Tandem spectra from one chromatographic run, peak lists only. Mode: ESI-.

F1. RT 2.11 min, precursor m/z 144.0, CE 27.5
strong (>30%): 144.0
weak (<5%): 99.0

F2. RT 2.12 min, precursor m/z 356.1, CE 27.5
strong (>30%): 194.2

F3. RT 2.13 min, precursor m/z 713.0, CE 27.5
strong (>30%): 356.2

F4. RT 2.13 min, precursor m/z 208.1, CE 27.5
strong (>30%): 164.0
medium (5-30%): 190.0 146.0 121.1 120.0
weak (<5%): 191.1 188.9 165.1 162.9 147.2 145.0 119.0

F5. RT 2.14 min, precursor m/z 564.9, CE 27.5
strong (>30%): 356.0
medium (5-30%): 194.0
weak (<5%): 354.4

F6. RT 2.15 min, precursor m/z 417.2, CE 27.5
strong (>30%): 208.1
medium (5-30%): 207.0
weak (<5%): 399.1 336.0 292.1

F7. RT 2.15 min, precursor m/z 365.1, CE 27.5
strong (>30%): 275.0
medium (5-30%): 317.1 305.1 203.1
weak (<5%): 347.0 287.1 245.2 161.0

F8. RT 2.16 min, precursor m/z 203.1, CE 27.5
strong (>30%): 159.0
medium (5-30%): 185.9 142.0 116.0
weak (<5%): 203.0 173.0 160.1

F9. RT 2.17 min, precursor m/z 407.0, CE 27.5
strong (>30%): 203.2

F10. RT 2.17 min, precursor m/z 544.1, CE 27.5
strong (>30%): 203.0
weak (<5%): 526.2 159.1

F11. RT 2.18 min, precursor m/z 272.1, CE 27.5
strong (>30%): 192.0
medium (5-30%): 254.1 193.1 190.0 153.1
weak (<5%): 228.2 210.0

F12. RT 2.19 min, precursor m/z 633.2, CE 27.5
strong (>30%): 430.2 429.1
weak (<5%): 298.1

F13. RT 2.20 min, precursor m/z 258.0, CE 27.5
strong (>30%): 178.1
medium (5-30%): 179.1
weak (<5%): 216.1 194.1

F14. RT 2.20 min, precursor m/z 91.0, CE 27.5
strong (>30%): 90.9
medium (5-30%): 71.0 59.0
weak (<5%): 89.0

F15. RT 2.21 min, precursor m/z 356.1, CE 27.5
strong (>30%): 194.2

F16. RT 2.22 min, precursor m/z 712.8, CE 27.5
strong (>30%): 356.2
medium (5-30%): 355.4 354.0
weak (<5%): 704.2 696.2 695.1 694.3 668.3 623.2 607.2 593.5 592.2 551.2 550.3 549.3 307.2 297.2 226.1 224.8

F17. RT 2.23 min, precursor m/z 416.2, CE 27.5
strong (>30%): 399.1
medium (5-30%): 398.3 373.4
weak (<5%): 400.2 372.5 224.1 223.0 190.1

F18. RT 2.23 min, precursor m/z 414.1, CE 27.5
strong (>30%): 397.1
medium (5-30%): 396.3 190.2
weak (<5%): 398.1 378.1 371.1 370.4 369.5 355.2 353.2 341.1 323.2 304.1

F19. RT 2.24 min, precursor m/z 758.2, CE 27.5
strong (>30%): 739.8 739.0 647.5
medium (5-30%): 740.8 727.5 714.3 713.0 702.6 629.9 595.0 578.0 577.4 553.9 538.2 534.2 484.4 466.2 416.3 398.3 397.3 370.3 232.1

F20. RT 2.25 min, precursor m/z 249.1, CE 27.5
strong (>30%): 131.0
medium (5-30%): 174.0
weak (<5%): 205.1 113.1 74.0

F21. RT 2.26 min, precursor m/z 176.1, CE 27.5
strong (>30%): 176.0
medium (5-30%): 148.0
weak (<5%): 173.9 157.0 133.2 130.9

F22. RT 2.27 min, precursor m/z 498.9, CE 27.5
strong (>30%): 249.1

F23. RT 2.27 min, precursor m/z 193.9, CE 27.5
strong (>30%): 194.1 123.0
medium (5-30%): 135.0 122.0
weak (<5%): 152.0

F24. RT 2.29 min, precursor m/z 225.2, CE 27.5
strong (>30%): 207.1 82.9
medium (5-30%): 209.0 208.0 143.1 125.0 81.0
weak (<5%): 225.0 203.6 196.1 193.1 182.1 180.9 164.9 144.0 137.8 126.0 83.9 81.8

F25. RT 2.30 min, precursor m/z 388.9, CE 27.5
strong (>30%): 194.0
weak (<5%): 238.0 150.0

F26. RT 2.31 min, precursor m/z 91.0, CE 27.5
strong (>30%): 90.9
medium (5-30%): 71.0 58.9
weak (<5%): 89.0

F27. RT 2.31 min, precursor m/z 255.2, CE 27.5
strong (>30%): 255.3 238.2 237.1 233.7 233.0 161.8 96.9
medium (5-30%): 239.1 234.9 223.2 222.1 213.1 212.3 211.2 210.5 195.0 194.1 193.0 184.1 183.2 181.9 171.0

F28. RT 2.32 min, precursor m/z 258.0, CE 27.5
strong (>30%): 199.0
medium (5-30%): 240.2 178.1
weak (<5%): 241.2 239.3 214.1 213.2 212.2 179.1 170.2 145.1 74.0

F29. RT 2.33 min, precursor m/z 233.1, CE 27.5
strong (>30%): 162.0
medium (5-30%): 216.0 163.1
weak (<5%): 206.1 205.1 203.9 190.1 188.9 174.1 163.9

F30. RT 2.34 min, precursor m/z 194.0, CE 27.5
strong (>30%): 194.0 123.0
medium (5-30%): 135.0 124.0 122.0
weak (<5%): 178.5 166.1 162.0 152.2 151.2 150.1 149.1 121.2 107.2 105.0 93.1

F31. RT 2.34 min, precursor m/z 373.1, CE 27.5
strong (>30%): 356.1 223.1 149.0
medium (5-30%): 355.1 354.3 311.2 285.1 206.1
weak (<5%): 373.0 357.2 342.2 341.2 340.0 337.2 330.0 329.1 328.0 312.0 299.2 245.2 224.2

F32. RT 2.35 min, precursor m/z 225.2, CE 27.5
strong (>30%): 207.1 83.0
medium (5-30%): 209.0 208.1 143.0 125.0 80.9
weak (<5%): 206.0 191.9 181.2 180.6 167.9 130.1 126.0 84.1

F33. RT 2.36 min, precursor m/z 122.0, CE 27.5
strong (>30%): 121.9
medium (5-30%): 78.0
weak (<5%): 77.1

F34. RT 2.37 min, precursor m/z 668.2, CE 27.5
strong (>30%): 653.0 637.9
medium (5-30%): 653.9 644.5 643.9 629.1 623.7 622.8
weak (<5%): 658.8 651.1 650.1 645.4 638.8 629.8 594.6 538.2 314.2 313.2

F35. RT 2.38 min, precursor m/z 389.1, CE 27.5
strong (>30%): 309.2 307.1
medium (5-30%): 310.1 308.3 289.1 277.1 265.1 263.1 233.1
weak (<5%): 374.1 292.2 278.1 264.1 259.1 248.1 245.2 234.2 232.4 230.1 215.1 201.0 195.1

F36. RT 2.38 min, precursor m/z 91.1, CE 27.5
strong (>30%): 90.9
medium (5-30%): 70.9 58.9
weak (<5%): 89.0

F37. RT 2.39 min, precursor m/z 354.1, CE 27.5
strong (>30%): 192.0

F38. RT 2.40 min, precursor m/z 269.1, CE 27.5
strong (>30%): 251.0 225.0 130.9
medium (5-30%): 255.1 252.2 194.1
weak (<5%): 241.0 233.1 226.1 207.1 195.1 188.1 181.2 176.0 150.1 132.0 129.1 124.0 113.0 98.9 96.9

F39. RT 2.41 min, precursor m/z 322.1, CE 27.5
strong (>30%): 160.0
medium (5-30%): 161.0

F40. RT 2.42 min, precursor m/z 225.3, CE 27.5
strong (>30%): 207.1 192.0 82.9
medium (5-30%): 209.0 208.1 193.0 181.1 143.1 125.0 84.0 81.0
weak (<5%): 225.2 197.1 182.0 164.0 144.0 108.0 74.1

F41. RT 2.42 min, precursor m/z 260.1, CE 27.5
strong (>30%): 131.0
medium (5-30%): 132.0
weak (<5%): 218.0 217.1 216.2 186.1 84.0

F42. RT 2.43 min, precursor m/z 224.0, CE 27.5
strong (>30%): 192.0
weak (<5%): 181.1

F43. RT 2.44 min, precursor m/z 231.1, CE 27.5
strong (>30%): 156.0 74.0
medium (5-30%): 188.1 186.9
weak (<5%): 213.1 170.9 156.9 75.1

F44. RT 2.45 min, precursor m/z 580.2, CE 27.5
strong (>30%): 563.1 476.0 433.1 417.2 374.1
medium (5-30%): 564.2 562.4 536.1 521.1 520.1 519.2 507.2 477.1 434.1
weak (<5%): 571.5 561.2 537.3 460.2 458.0 450.8 416.3 375.2

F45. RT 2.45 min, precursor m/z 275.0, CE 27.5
strong (>30%): 127.0
medium (5-30%): 231.1 230.2 147.0 128.1 109.0
weak (<5%): 257.0 256.2 238.3 232.2 214.0

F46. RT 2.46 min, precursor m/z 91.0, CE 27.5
strong (>30%): 90.9
medium (5-30%): 71.0
weak (<5%): 89.1 75.0 59.0

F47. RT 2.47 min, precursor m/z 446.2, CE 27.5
strong (>30%): 366.1
medium (5-30%): 367.2 364.2
weak (<5%): 428.2 402.1 335.2 334.2

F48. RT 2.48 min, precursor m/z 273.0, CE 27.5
strong (>30%): 229.0

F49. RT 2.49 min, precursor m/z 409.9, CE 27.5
strong (>30%): 351.0 217.0
medium (5-30%): 218.0
weak (<5%): 400.3 392.1 391.1 368.2 367.5 366.0 365.2 219.1 173.0

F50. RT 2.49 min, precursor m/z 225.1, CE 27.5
strong (>30%): 207.1 83.0
medium (5-30%): 209.1 192.1 143.1 125.0 81.0
weak (<5%): 224.9 208.1 193.0 182.1 181.2 144.1 126.0 84.0

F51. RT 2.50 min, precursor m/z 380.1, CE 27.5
strong (>30%): 363.1
weak (<5%): 364.1

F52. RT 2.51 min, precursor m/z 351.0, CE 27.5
strong (>30%): 307.0
medium (5-30%): 333.0 308.2 288.9 263.0
weak (<5%): 334.1 332.1 305.6 290.1 277.1 264.0

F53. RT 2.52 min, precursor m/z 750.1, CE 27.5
strong (>30%): 732.2 731.1 706.4 705.3 658.9 602.6 483.2
medium (5-30%): 730.5 704.1 700.5 688.0 682.9 661.8 632.1 631.4 620.4 601.4 589.1 588.3 484.5 475.2 335.4

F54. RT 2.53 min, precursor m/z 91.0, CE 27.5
strong (>30%): 90.9
medium (5-30%): 71.0 59.0
weak (<5%): 89.0

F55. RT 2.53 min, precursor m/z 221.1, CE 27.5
strong (>30%): 176.9
medium (5-30%): 193.0 178.1 149.0
weak (<5%): 194.1

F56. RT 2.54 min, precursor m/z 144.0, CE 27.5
strong (>30%): 144.0
weak (<5%): 125.0 99.0

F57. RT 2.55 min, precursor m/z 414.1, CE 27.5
strong (>30%): 397.1 396.2 341.1
medium (5-30%): 398.2 395.2 370.1 369.2 355.2 354.4 353.2 342.1 338.0 294.2 252.0 251.1 190.0
weak (<5%): 352.1 335.0 334.2 311.2 293.1 192.1

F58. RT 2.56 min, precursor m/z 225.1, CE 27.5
strong (>30%): 207.1 83.0
medium (5-30%): 209.0 192.0 143.1 125.1 81.0
weak (<5%): 209.8 208.4 181.0 126.1 84.0

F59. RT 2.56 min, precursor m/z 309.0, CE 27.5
strong (>30%): 265.0
weak (<5%): 266.2

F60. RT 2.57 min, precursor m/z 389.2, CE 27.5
strong (>30%): 309.0 302.0 265.1 263.0 195.0
medium (5-30%): 371.1 370.2 345.1 344.1 310.2 307.0 277.0 264.1 248.0 233.1 196.0 179.9 164.9 161.9
weak (<5%): 270.3 266.1 250.2

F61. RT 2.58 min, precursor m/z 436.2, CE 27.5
strong (>30%): 419.1
medium (5-30%): 420.1 377.0 360.0 341.0
weak (<5%): 418.2 417.0 401.2 391.3 377.9 376.1 364.2 363.1 361.1 345.1 342.1 333.1 313.1 285.1 245.1

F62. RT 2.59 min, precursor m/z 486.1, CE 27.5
strong (>30%): 295.1 192.1
medium (5-30%): 468.0 442.2 376.1 251.0 249.1 190.0
weak (<5%): 470.0 469.1 443.0 441.3 438.9 424.2 395.2 378.2 332.2 294.1 293.0 261.2 174.2 147.8

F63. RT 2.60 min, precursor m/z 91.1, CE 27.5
strong (>30%): 90.9
medium (5-30%): 89.0 71.0 59.0

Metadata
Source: Rattus norvegicus
Instrument: Thermo Q Exactive Orbitrap
Study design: Study of cerebral metabolite pools in rat brain after acute cocaine injection and after withdrawal following repeated cocaine, compared with controls.
Method: negative mode, reversed phase C18-PFP
Material: brain tissue
Sample: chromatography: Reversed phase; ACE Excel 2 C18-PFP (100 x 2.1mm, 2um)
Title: Cocaine administration and withdrawal
